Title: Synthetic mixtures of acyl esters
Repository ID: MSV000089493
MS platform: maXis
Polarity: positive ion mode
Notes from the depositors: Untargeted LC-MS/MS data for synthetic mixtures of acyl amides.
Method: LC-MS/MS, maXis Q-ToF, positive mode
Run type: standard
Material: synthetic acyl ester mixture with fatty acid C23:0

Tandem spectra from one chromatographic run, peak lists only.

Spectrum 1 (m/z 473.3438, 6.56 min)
msms = [(181.0842,6),(209.0730,8),(211.0922,8),(221.1504,7),(239.0928,6),(255.1200,5),(271.1223,5),(473.3454,100)]

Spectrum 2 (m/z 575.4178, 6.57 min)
msms = [(181.0823,6),(193.0859,4),(197.0767,7),(209.0800,3),(211.0949,5),(223.0942,6),(237.1105,4),(239.0855,4),(251.1230,3),(255.1172,5),(279.1139,4),(573.3265,4),(573.4075,6),(573.4910,16),(575.4148,100)]

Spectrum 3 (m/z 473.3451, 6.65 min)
msms = [(181.0809,5),(195.0990,6),(197.0809,7),(223.0968,6),(255.1198,6),(283.1191,5),(471.3290,5),(473.3399,100)]

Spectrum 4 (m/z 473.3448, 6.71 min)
msms = [(197.0802,9),(211.0980,5),(267.1173,4),(295.1477,5),(321.1329,5),(417.2963,5),(471.2279,4),(471.2921,5),(471.3321,13),(473.3451,100)]

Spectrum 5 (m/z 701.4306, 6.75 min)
msms = [(181.0840,16),(195.1003,8),(197.0780,11),(211.0962,7),(221.1132,5),(237.1077,5),(251.1200,4),(253.1093,5),(253.1376,4),(255.1152,6),(267.1207,7),(311.1534,5),(325.1540,5),(341.1525,5),(341.1839,5),(381.1884,6),(385.2185,5),(399.2005,6),(643.5370,5),(699.5895,10),(701.4313,100)]

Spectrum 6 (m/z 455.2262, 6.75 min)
msms = [(179.1041,40),(181.0447,50),(181.0844,100),(195.1009,69),(209.0799,93),(211.0935,43),(223.1013,60),(237.1100,43),(251.1280,45),(267.1229,77),(297.1303,39),(453.2142,75)]

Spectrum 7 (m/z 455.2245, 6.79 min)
msms = [(179.1013,39),(181.0843,59),(193.0844,49),(197.0802,27),(209.0803,100),(251.1279,39),(265.1327,22),(295.1541,39),(455.2308,44)]

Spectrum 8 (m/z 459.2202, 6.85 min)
msms = [(177.0898,5),(195.0956,5),(197.0830,4),(253.1081,5),(255.1234,5),(329.1598,4),(389.3031,5),(457.3490,100)]

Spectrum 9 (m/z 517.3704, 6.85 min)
msms = [(181.0845,5),(193.0809,4),(197.0764,8),(221.0770,4),(237.1099,3),(239.1228,4),(267.1132,4),(515.3563,11),(515.4435,8),(517.3712,100)]

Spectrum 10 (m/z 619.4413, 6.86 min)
msms = [(251.0892,5),(269.9339,6),(291.9338,5),(331.9526,8),(351.9571,5),(353.9593,9),(393.9687,15),(413.9794,11),(415.9695,10),(416.9510,5),(455.9847,17),(457.9810,5),(475.9946,21),(477.9895,30),(478.9916,8),(520.0024,5),(540.0058,91),(540.9996,6),(558.0116,31),(617.4260,6),(617.5444,5),(619.4392,100)]

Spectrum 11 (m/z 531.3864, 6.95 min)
msms = [(151.0745,3),(181.0828,4),(191.0689,2),(195.0948,2),(209.1245,2),(323.1461,2),(341.1512,2),(529.3619,4),(529.4291,2),(529.4662,7),(531.3889,100)]

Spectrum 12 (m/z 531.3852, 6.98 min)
msms = [(153.0517,3),(163.0708,2),(183.0626,2),(193.0896,2),(197.0812,2),(271.1148,3),(475.2589,2),(529.2938,2),(529.3671,4),(529.4116,3),(529.4541,6),(531.3882,100)]

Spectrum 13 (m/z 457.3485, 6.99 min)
msms = [(167.1060,5),(181.0831,7),(183.0587,5),(193.0855,5),(197.0741,6),(207.1051,5),(225.0721,4),(239.1263,5),(255.1157,6),(281.1426,6),(403.2780,5),(457.3480,100)]

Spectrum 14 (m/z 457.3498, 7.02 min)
msms = [(163.0708,5),(179.0665,5),(181.0860,8),(183.0623,5),(197.0736,7),(209.0781,9),(249.1072,6),(253.1498,5),(263.1277,4),(267.1198,7),(455.2383,5),(457.3515,100)]

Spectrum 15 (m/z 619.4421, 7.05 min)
msms = [(163.0783,4),(209.0781,3),(311.1456,4),(321.1617,4),(329.1552,10),(331.9531,7),(335.2199,3),(393.9678,9),(413.9784,7),(415.9666,7),(455.9900,9),(457.9698,5),(475.9937,19),(477.9902,19),(493.9982,4),(540.0067,67),(541.0087,6),(558.0185,24),(616.5576,3),(617.3909,4),(617.5298,4),(619.4392,100)]

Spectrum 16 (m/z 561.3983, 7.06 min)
msms = [(193.0813,3),(195.0988,4),(197.0823,7),(255.1152,5),(305.1388,4),(307.1558,5),(391.1692,4),(559.3744,10),(559.4288,7),(559.4755,7),(561.3976,100)]

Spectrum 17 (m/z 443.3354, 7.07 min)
msms = [(181.0823,4),(183.0603,2),(195.1019,4),(197.0831,2),(209.0768,2),(223.0986,2),(237.1080,3),(251.0891,2),(255.1171,3),(295.1503,3),(309.1308,3),(309.1720,2),(441.2127,2),(443.3362,100)]

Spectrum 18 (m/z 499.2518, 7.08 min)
msms = [(163.0697,40),(165.0571,72),(165.0887,37),(179.1046,37),(181.0833,91),(191.0661,42),(195.0965,42),(197.0786,48),(209.0743,100),(223.0925,49),(225.0735,36),(235.0938,36),(237.1113,52),(251.1214,45),(253.1026,57),(267.1251,63),(271.1153,41),(283.1168,45),(295.1187,45),(305.1475,40),(497.2675,83)]

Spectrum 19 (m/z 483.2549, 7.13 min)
msms = [(163.0769,43),(181.0832,51),(195.0955,57),(197.0764,44),(221.1122,57),(223.0932,36),(235.1331,64),(237.1078,100),(249.1117,47),(253.1073,45),(279.1591,50),(293.1412,36),(295.1495,83),(337.1979,44),(367.1703,41),(435.2289,39),(481.2701,89)]

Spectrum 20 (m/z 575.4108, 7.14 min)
msms = [(179.0675,4),(181.0821,4),(183.0658,3),(197.0824,3),(237.1098,3),(239.1251,2),(305.1327,2),(353.1985,2),(365.1972,3),(572.5124,19),(573.3450,3),(573.4214,5),(573.5092,10),(575.4123,100)]

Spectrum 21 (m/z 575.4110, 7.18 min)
msms = [(179.0624,3),(181.0825,3),(221.1181,3),(223.0942,3),(237.1096,3),(265.1429,2),(279.1226,3),(487.4059,2),(572.5051,5),(573.3857,3),(573.5002,4),(575.4123,100)]

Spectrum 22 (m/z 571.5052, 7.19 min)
msms = [(147.1183,9),(179.0674,12),(179.1047,13),(181.0840,17),(191.0697,9),(209.0786,11),(211.0940,11),(213.1173,9),(237.1071,13),(255.1209,16),(267.1203,16),(271.1293,9),(311.2983,10),(321.2051,8),(329.1543,11),(377.2389,8),(569.2871,9),(569.4919,35),(571.5046,100)]

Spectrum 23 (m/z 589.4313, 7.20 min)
msms = [(191.0695,4),(197.0771,5),(235.1313,4),(267.1255,4),(327.1671,4),(329.1551,10),(335.1886,4),(587.3137,5),(587.4211,6),(587.4805,9),(589.4271,100)]

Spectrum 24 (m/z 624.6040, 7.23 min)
msms = [(149.1319,5),(247.2444,4),(265.2523,13),(341.3425,7),(477.9907,5),(540.0066,9),(558.0201,3),(622.0273,100),(623.0333,18)]

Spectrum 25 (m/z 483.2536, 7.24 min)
msms = [(179.0719,47),(181.0802,85),(193.0796,53),(195.0995,45),(209.0744,59),(211.0910,37),(221.1139,45),(223.0973,39),(235.1313,56),(237.1098,87),(239.0906,36),(251.0895,40),(295.1552,44),(309.1641,50),(351.1797,42),(353.1923,50),(481.2406,100),(483.2512,41)]

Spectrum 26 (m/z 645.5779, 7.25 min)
msms = [(179.1049,7),(181.0815,5),(223.0941,6),(237.1080,6),(329.1552,14),(363.1668,5),(642.5387,7),(643.5574,15),(645.5815,100)]

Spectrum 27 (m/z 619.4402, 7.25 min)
msms = [(149.1341,6),(167.1448,5),(191.1811,4),(195.1000,5),(247.2443,10),(265.2509,20),(289.9414,4),(331.9571,6),(341.3426,19),(359.3487,4),(393.9695,10),(413.9781,5),(415.9664,7),(455.9874,5),(475.9953,9),(477.9864,12),(540.0082,45),(558.0136,20),(587.5767,4),(617.3671,4),(617.5524,13),(619.4382,100)]

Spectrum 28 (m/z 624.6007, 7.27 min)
msms = [(149.1323,7),(163.1462,5),(165.1635,3),(167.1421,4),(177.1628,3),(247.2415,12),(265.2519,24),(266.2565,5),(341.3414,19),(342.3446,5),(540.0065,9),(558.0161,4),(622.0277,100),(623.0346,19)]

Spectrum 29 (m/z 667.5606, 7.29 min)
msms = [(149.1312,5),(179.0666,9),(181.0830,5),(209.0781,8),(211.0945,5),(237.1118,6),(245.2280,6),(249.1482,5),(251.0929,6),(309.1637,7),(327.2271,100),(328.2291,18),(351.1807,6),(363.1865,5),(385.3074,78),(386.3113,21),(664.4687,27),(664.6006,11),(665.4205,8),(665.4664,10),(665.5954,7),(667.5569,85)]

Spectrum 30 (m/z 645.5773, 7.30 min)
msms = [(163.0733,5),(195.1010,6),(197.0787,9),(305.2445,12),(321.1657,5),(642.5392,5),(643.5067,6),(645.5779,100)]

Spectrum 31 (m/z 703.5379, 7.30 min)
msms = [(181.0826,5),(193.0681,6),(195.0960,5),(196.1006,5),(209.0790,7),(211.0952,6),(261.1811,7),(283.1236,5),(327.2269,54),(328.2288,11),(329.1541,7),(385.3060,49),(386.3094,16),(645.5776,22),(646.5800,12),(667.5603,100),(668.5650,43),(669.5698,15),(700.5980,6),(701.3796,8),(701.4298,6),(701.5837,11)]

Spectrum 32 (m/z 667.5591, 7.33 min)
msms = [(181.0779,4),(197.0809,4),(207.0982,3),(207.1382,4),(209.0770,3),(237.1128,3),(253.1022,3),(255.1159,4),(267.1208,4),(309.1617,4),(327.2264,100),(328.2293,22),(329.1525,7),(353.1850,4),(385.2613,5),(385.3049,56),(386.3094,19),(664.4653,18),(664.5919,17),(665.4589,13),(665.5985,7),(667.5570,69)]

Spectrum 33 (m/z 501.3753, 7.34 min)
msms = [(181.0840,8),(183.0584,4),(195.1339,3),(197.0751,4),(221.1157,4),(237.1127,6),(255.1202,8),(499.3346,3),(501.3737,100)]

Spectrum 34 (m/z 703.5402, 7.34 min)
msms = [(255.1122,5),(307.1603,6),(327.2264,63),(328.2285,14),(341.1645,6),(385.3048,43),(386.3061,21),(529.4511,6),(645.5821,23),(646.5809,8),(667.5612,100),(668.5657,42),(669.5661,13),(701.4321,13),(701.5773,10)]

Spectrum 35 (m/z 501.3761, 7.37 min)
msms = [(179.1027,5),(181.0859,3),(197.0782,5),(235.1308,5),(237.1118,5),(239.1310,3),(305.1554,3),(499.2923,3),(501.3764,100)]

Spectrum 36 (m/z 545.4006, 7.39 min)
msms = [(181.0797,4),(235.1338,3),(249.1112,4),(545.4045,100)]

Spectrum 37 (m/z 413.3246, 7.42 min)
msms = [(197.0828,5),(209.0787,7),(223.0979,11),(255.1190,4),(413.3247,100)]

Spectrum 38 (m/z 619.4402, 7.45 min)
msms = [(149.1333,5),(151.1457,5),(153.1287,4),(167.1429,5),(177.1630,7),(247.2432,11),(265.2514,21),(275.1298,3),(283.2626,4),(331.9501,6),(341.3420,13),(393.9728,9),(455.9864,8),(475.9921,6),(477.9910,11),(540.0049,34),(558.0148,10),(587.5837,4),(617.3152,3),(617.3725,6),(617.4249,7),(619.4399,100)]

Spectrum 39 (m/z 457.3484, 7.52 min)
msms = [(181.0818,5),(197.0749,5),(207.0992,3),(235.1285,3),(267.1220,7),(269.1376,3),(455.3323,3),(457.3495,100)]

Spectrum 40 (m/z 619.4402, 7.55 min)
msms = [(149.1336,3),(211.0931,4),(223.0918,3),(247.9120,3),(251.1281,3),(265.2536,6),(271.1082,3),(325.1648,4),(329.1547,5),(341.3421,6),(393.9717,3),(415.9781,4),(455.9861,4),(475.9926,7),(477.9918,14),(540.0058,22),(558.0099,11),(616.5498,3),(617.3114,3),(617.3583,4),(617.4349,4),(619.4382,100)]

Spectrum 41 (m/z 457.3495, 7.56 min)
msms = [(179.0686,3),(181.0832,5),(197.0794,8),(209.0768,4),(255.1138,3),(267.1199,5),(281.1383,3),(325.1595,5),(455.2195,4),(455.3289,6),(457.3493,100)]

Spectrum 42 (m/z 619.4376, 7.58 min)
msms = [(165.0504,2),(181.0810,2),(279.1581,3),(289.9471,2),(311.1493,2),(313.1586,3),(329.1546,4),(331.9536,3),(335.1779,3),(335.2145,2),(379.1710,3),(393.9736,6),(394.9725,2),(415.9660,3),(455.9902,3),(477.9925,7),(540.0083,18),(558.0153,7),(617.3326,3),(617.4313,5),(617.5344,3),(619.4406,100)]

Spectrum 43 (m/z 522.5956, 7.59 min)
msms = [(181.0823,4),(193.0851,3),(193.1174,4),(205.0798,3),(209.0737,3),(235.1313,3),(237.1093,3),(263.1307,3),(298.3424,5),(307.1180,3),(519.3544,8),(522.5966,100)]

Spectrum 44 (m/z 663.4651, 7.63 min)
msms = [(181.0848,8),(183.0626,4),(193.0856,5),(197.0779,6),(255.1201,4),(264.1241,3),(309.1622,3),(322.3131,7),(323.1579,5),(329.1577,4),(363.1797,3),(661.3445,4),(661.4026,4),(661.4539,5),(663.4665,100)]

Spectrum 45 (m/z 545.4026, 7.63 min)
msms = [(165.0455,3),(207.0995,3),(209.0799,3),(223.0943,3),(265.1433,3),(279.1196,3),(543.3243,3),(543.3959,5),(543.4362,3),(543.5186,4),(545.4030,100)]

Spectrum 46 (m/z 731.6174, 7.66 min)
msms = [(179.1086,3),(183.0624,4),(193.0863,4),(195.1002,3),(251.1253,3),(255.1217,3),(281.1358,3),(293.1741,3),(311.1444,4),(329.1468,3),(391.2826,8),(392.2890,3),(519.4284,2),(533.4594,6),(671.5870,3),(728.3891,3),(728.6245,5),(729.6069,4),(731.6194,100)]

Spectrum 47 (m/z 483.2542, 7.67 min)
msms = [(165.0537,61),(165.0867,39),(179.1023,36),(181.0835,64),(193.0853,100),(197.0757,37),(235.1296,36),(237.1107,64),(238.1149,39),(239.0887,37),(251.1222,35),(255.0696,35),(277.1394,44),(293.1333,50),(293.1735,43),(295.1518,37),(309.1698,48),(353.1997,41),(481.1994,43),(481.2566,87),(483.2570,52)]

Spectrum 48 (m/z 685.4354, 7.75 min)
msms = [(685.3009,1),(685.4355,100),(685.6080,1)]

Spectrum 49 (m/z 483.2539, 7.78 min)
msms = [(177.0911,48),(179.0688,59),(181.0825,71),(195.1002,72),(197.0771,69),(209.0809,38),(223.0923,42),(237.1083,64),(251.1244,61),(253.0674,38),(255.1234,39),(267.1223,47),(277.1429,45),(291.1609,100),(293.1296,39),(294.1443,38),(295.1483,81),(351.1776,49),(481.2412,78),(481.2680,71),(483.2563,47)]

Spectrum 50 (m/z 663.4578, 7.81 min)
msms = [(183.0609,6),(209.0759,4),(211.0948,4),(237.1081,4),(239.0857,4),(377.1898,4),(383.1425,6),(439.1957,6),(440.2023,4),(495.2679,33),(496.2686,9),(551.3270,24),(552.3328,6),(607.3923,14),(608.4000,7),(661.4553,6),(663.4641,100)]

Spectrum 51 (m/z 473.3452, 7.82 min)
msms = [(181.0838,4),(197.0791,3),(415.2945,4),(471.3424,6),(473.3452,100)]

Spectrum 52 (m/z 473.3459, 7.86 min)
msms = [(149.0590,3),(181.0822,4),(197.0799,4),(223.0940,4),(470.4644,3),(471.3210,6),(473.3458,100)]

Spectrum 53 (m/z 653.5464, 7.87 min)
msms = [(181.0848,5),(313.2128,7),(385.3064,100),(386.3098,23),(387.3097,3),(650.4602,6),(651.4431,4),(653.5439,22)]

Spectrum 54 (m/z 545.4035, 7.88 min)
msms = [(179.0657,3),(181.0826,3),(255.1201,4),(297.1294,3),(487.3696,4),(543.3915,3),(543.4369,5),(545.4023,100)]

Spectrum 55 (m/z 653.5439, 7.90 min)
msms = [(313.2104,9),(385.3066,100),(386.3079,22),(387.3088,4),(650.4564,10),(653.5461,27)]

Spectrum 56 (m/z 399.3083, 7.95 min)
msms = [(209.0797,4),(267.1184,4),(399.3088,100)]

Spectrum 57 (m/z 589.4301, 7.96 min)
msms = [(163.0716,5),(181.0841,6),(209.0813,5),(237.1102,6),(295.1556,5),(329.1569,6),(587.3013,5),(587.4105,5),(589.4283,100)]

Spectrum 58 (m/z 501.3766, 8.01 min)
msms = [(151.0364,3),(193.0834,3),(235.1327,3),(237.1144,3),(277.1367,3),(501.3775,100)]

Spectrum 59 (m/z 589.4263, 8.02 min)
msms = [(181.0798,4),(237.1126,5),(255.1160,5),(267.1250,3),(307.1482,3),(333.1667,3),(587.4152,4),(587.4713,6),(589.4302,100)]

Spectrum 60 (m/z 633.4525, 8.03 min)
msms = [(181.0845,8),(191.0668,8),(237.1103,6),(323.1505,10),(327.1764,7),(333.2017,10),(630.5778,5),(631.5016,6),(631.5648,25),(633.4539,100)]

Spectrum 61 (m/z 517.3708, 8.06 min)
msms = [(181.0833,3),(205.0846,4),(237.1091,3),(349.1702,4),(461.3363,3),(515.3076,4),(515.3566,11),(517.3691,100)]

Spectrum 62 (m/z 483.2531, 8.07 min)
msms = [(163.0702,47),(179.0646,53),(193.0849,75),(237.1091,97),(277.1364,42),(293.1713,45),(295.1148,42),(295.1483,48),(309.1763,38),(323.1430,37),(353.1920,56),(481.2455,100),(483.2516,45)]

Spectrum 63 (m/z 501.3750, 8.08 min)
msms = [(181.0821,5),(197.0783,5),(235.1262,4),(237.1081,6),(255.1529,4),(501.3770,100)]
